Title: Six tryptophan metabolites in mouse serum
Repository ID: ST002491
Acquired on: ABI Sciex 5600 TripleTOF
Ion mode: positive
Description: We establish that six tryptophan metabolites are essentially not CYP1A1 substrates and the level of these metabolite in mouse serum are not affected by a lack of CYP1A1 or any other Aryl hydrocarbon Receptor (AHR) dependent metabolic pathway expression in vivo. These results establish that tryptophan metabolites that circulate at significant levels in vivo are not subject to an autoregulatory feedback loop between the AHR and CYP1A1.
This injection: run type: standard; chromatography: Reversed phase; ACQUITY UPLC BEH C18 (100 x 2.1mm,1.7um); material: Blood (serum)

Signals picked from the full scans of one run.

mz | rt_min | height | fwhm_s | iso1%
814.6126 | 18.30 | 6.0e3 | 16 | -
744.5502 | 18.30 | 3.5e3 | 78 | -
800.5413 | 18.30 | 2.5e3 | 52 | -
802.5854 | 18.30 | 2.4e3 | 52 | -
813.6706 | 18.30 | 2.4e3 | 28 | -
802.5469 | 18.30 | 2.2e3 | 47 | -
805.0627 | 18.30 | 1.5e3 | 26 | -
863.4170 | 18.30 | 1.4e3 | 13 | -
795.6045 | 18.35 | 8.0e3 | 67 | -
784.0745 | 18.35 | 4.5e3 | 16 | -
774.5895 | 18.35 | 4.0e3 | 150 | -
457.3465 | 18.35 | 2.7e3 | 16 | 44
741.5201 | 18.35 | 2.7e3 | 13 | -
821.6249 | 18.35 | 2.2e3 | 16 | -
737.5728 | 18.35 | 2.1e3 | 39 | -
422.7603 | 18.35 | 1.7e3 | 137 | -
871.8756 | 18.35 | 1.6e3 | 28 | -
816.8284 | 18.35 | 1.4e3 | 18 | -
811.6616 | 18.39 | 1.7e4 | 18 | -
894.9926 | 18.39 | 6.4e3 | 80 | -
819.8630 | 18.39 | 3.0e3 | 85 | 55
792.5502 | 18.39 | 2.6e3 | 62 | -
800.5960 | 18.39 | 2.4e3 | 16 | -
897.1078 | 18.39 | 1.4e3 | 26 | -
795.0646 | 18.43 | 4.3e3 | 21 | -
785.6567 | 18.43 | 2.2e3 | 16 | -
810.1013 | 18.43 | 2.0e3 | 16 | -
790.5687 | 18.48 | 5.3e3 | 75 | -
786.5391 | 18.48 | 3.5e3 | 26 | -
814.5566 | 18.48 | 3.0e3 | 26 | -
813.6793 | 18.48 | 2.2e3 | 28 | -
808.0651 | 18.48 | 1.9e3 | 23 | -
771.6036 | 18.48 | 1.6e3 | 13 | -
759.1613 | 18.48 | 1.5e3 | 44 | -
842.3999 | 18.52 | 3.9e3 | 52 | -
457.3517 | 18.52 | 2.6e3 | 28 | -
815.0476 | 18.52 | 2.4e3 | 34 | -
793.7115 | 18.52 | 1.7e3 | 16 | -
757.1740 | 18.52 | 1.5e3 | 18 | -
799.5999 | 18.56 | 3.3e3 | 88 | -
795.5751 | 18.56 | 3.2e3 | 18 | -
867.6476 | 18.56 | 2.7e3 | 16 | -
408.2552 | 18.56 | 1.6e3 | 26 | -
769.5789 | 18.61 | 4.9e3 | 34 | -
770.0573 | 18.61 | 3.5e3 | 47 | -
803.5514 | 18.61 | 3.3e3 | 23 | -
794.5605 | 18.61 | 2.8e3 | 57 | -
791.5810 | 18.61 | 2.7e3 | 23 | -
424.7746 | 18.61 | 2.4e3 | 34 | -
797.0823 | 18.61 | 1.6e3 | 31 | -
319.1607 | 18.61 | 1.3e3 | 31 | -
794.7309 | 18.65 | 6.5e3 | 52 | 39
819.6001 | 18.65 | 5.9e3 | 26 | -
787.5390 | 18.65 | 4.4e3 | 23 | 81
857.5926 | 18.65 | 3.0e3 | 18 | -
816.5813 | 18.65 | 2.9e3 | 44 | -
793.5585 | 18.65 | 2.5e3 | 26 | -
770.6026 | 18.65 | 2.4e3 | 16 | -
844.5173 | 18.65 | 1.6e3 | 10 | -
407.7485 | 18.69 | 5.5e3 | 80 | -
793.5851 | 18.69 | 3.9e3 | 18 | -
801.0421 | 18.69 | 3.7e3 | 54 | 107
745.5624 | 18.69 | 2.7e3 | 13 | -
850.5763 | 18.69 | 2.3e3 | 16 | -
826.5582 | 18.69 | 2.2e3 | 60 | 83
865.5187 | 18.69 | 2.0e3 | 23 | -
825.5429 | 18.69 | 1.8e3 | 10 | -
827.5535 | 18.69 | 1.6e3 | 16 | -
767.5552 | 18.74 | 5.9e3 | 28 | -
339.1657 | 18.74 | 3.8e3 | 21 | -
758.1712 | 18.74 | 3.8e3 | 26 | -
813.0458 | 18.74 | 3.6e3 | 39 | 86
789.0429 | 18.74 | 2.3e3 | 39 | 106
834.6493 | 18.74 | 2.0e3 | 8 | -
874.5816 | 18.74 | 1.9e3 | 26 | -
406.7448 | 18.74 | 1.8e3 | 21 | -
841.3347 | 18.78 | 4.7e3 | 34 | -
809.6381 | 18.78 | 2.4e3 | 21 | -
413.2795 | 18.78 | 2.2e3 | 18 | -
757.6198 | 18.78 | 2.1e3 | 18 | -
802.5495 | 18.78 | 2.1e3 | 21 | -
775.6037 | 18.78 | 1.8e3 | 26 | -
813.6073 | 18.82 | 1.4e4 | 161 | -
840.2796 | 18.82 | 7.8e3 | 34 | -
785.6578 | 18.82 | 3.2e3 | 13 | -
408.7475 | 18.82 | 3.0e3 | 52 | 68
776.5605 | 18.82 | 2.8e3 | 23 | -
826.5883 | 18.82 | 2.1e3 | 41 | -
425.2762 | 18.82 | 2.0e3 | 13 | -
406.2482 | 18.82 | 1.9e3 | 8 | -
896.0555 | 18.82 | 1.9e3 | 18 | -
391.2779 | 18.82 | 1.5e3 | 13 | -
757.1534 | 18.86 | 4.2e3 | 31 | -
830.5630 | 18.86 | 3.6e3 | 26 | -
408.2487 | 18.86 | 2.8e3 | 41 | -
785.0911 | 18.86 | 2.0e3 | 16 | -
778.5594 | 18.86 | 1.8e3 | 21 | -
338.1698 | 18.86 | 1.3e3 | 18 | -
768.5718 | 18.91 | 6.1e3 | 16 | -
797.5901 | 18.91 | 5.7e3 | 23 | -
800.5420 | 18.91 | 4.6e3 | 34 | -
778.0472 | 18.91 | 3.5e3 | 21 | -
747.5671 | 18.91 | 3.1e3 | 52 | -
769.5871 | 18.91 | 2.0e3 | 21 | -
744.5909 | 18.91 | 1.9e3 | 28 | -
858.5878 | 18.91 | 1.6e3 | 16 | -
766.5525 | 18.95 | 1.1e4 | 111 | 57
795.5978 | 18.95 | 7.0e3 | 26 | -
791.5688 | 18.95 | 5.8e3 | 28 | -
818.8536 | 18.95 | 5.7e3 | 16 | -
793.5738 | 18.95 | 5.0e3 | 16 | -
795.0636 | 18.95 | 3.2e3 | 23 | -
838.6218 | 18.95 | 2.9e3 | 13 | -
788.0285 | 18.95 | 2.8e3 | 18 | -
413.2722 | 18.95 | 1.9e3 | 21 | -
411.7674 | 18.95 | 1.8e3 | 10 | -
759.5704 | 18.99 | 1.1e6 | 39 | -
769.5586 | 18.99 | 7.4e3 | 13 | -
770.5619 | 18.99 | 6.2e3 | 13 | -
784.0825 | 18.99 | 5.8e3 | 18 | -
756.1521 | 18.99 | 5.5e3 | 70 | -
796.0679 | 18.99 | 3.1e3 | 18 | -
785.6491 | 18.99 | 3.0e3 | 16 | -
809.0618 | 18.99 | 2.5e3 | 16 | -
479.3325 | 18.99 | 2.3e3 | 54 | -
399.7655 | 18.99 | 2.1e3 | 52 | -
420.7572 | 18.99 | 1.8e3 | 13 | -
821.6173 | 18.99 | 1.6e3 | 23 | -
758.5668 | 19.04 | 1.1e6 | 73 | -
746.5679 | 19.04 | 5.8e3 | 70 | -
804.0529 | 19.04 | 4.0e3 | 13 | -
812.5389 | 19.04 | 2.8e3 | 18 | -
770.5976 | 19.04 | 2.1e3 | 18 | -
810.6644 | 19.04 | 2.1e3 | 18 | -
808.0238 | 19.04 | 1.9e3 | 21 | -
785.5144 | 19.04 | 1.4e3 | 21 | -
436.7703 | 19.04 | 1.3e3 | 23 | -
780.5480 | 19.08 | 5.8e4 | 52 | 56
896.0450 | 19.08 | 5.3e3 | 31 | -
792.0546 | 19.08 | 3.5e3 | 18 | -
777.5471 | 19.08 | 2.4e3 | 10 | -
757.6120 | 19.08 | 2.0e3 | 16 | -
794.0545 | 19.08 | 1.8e3 | 10 | -
750.5474 | 19.08 | 1.7e3 | 18 | -
398.7606 | 19.12 | 6.3e3 | 36 | 47
786.5239 | 19.12 | 5.3e3 | 23 | 75
781.0510 | 19.12 | 3.6e3 | 23 | -
740.5243 | 19.12 | 3.2e3 | 41 | -
790.6111 | 19.12 | 3.1e3 | 16 | -
813.5533 | 19.12 | 3.0e3 | 26 | -
856.5732 | 19.12 | 2.9e3 | 13 | -
807.0639 | 19.12 | 2.6e3 | 26 | -
848.5346 | 19.12 | 2.0e3 | 39 | -
876.5781 | 19.12 | 1.9e3 | 16 | -
817.5895 | 19.12 | 1.6e3 | 26 | -
407.2508 | 19.17 | 1.4e3 | 28 | -
880.4739 | 19.21 | 3.6e3 | 13 | 80
424.7786 | 19.21 | 2.0e3 | 36 | -
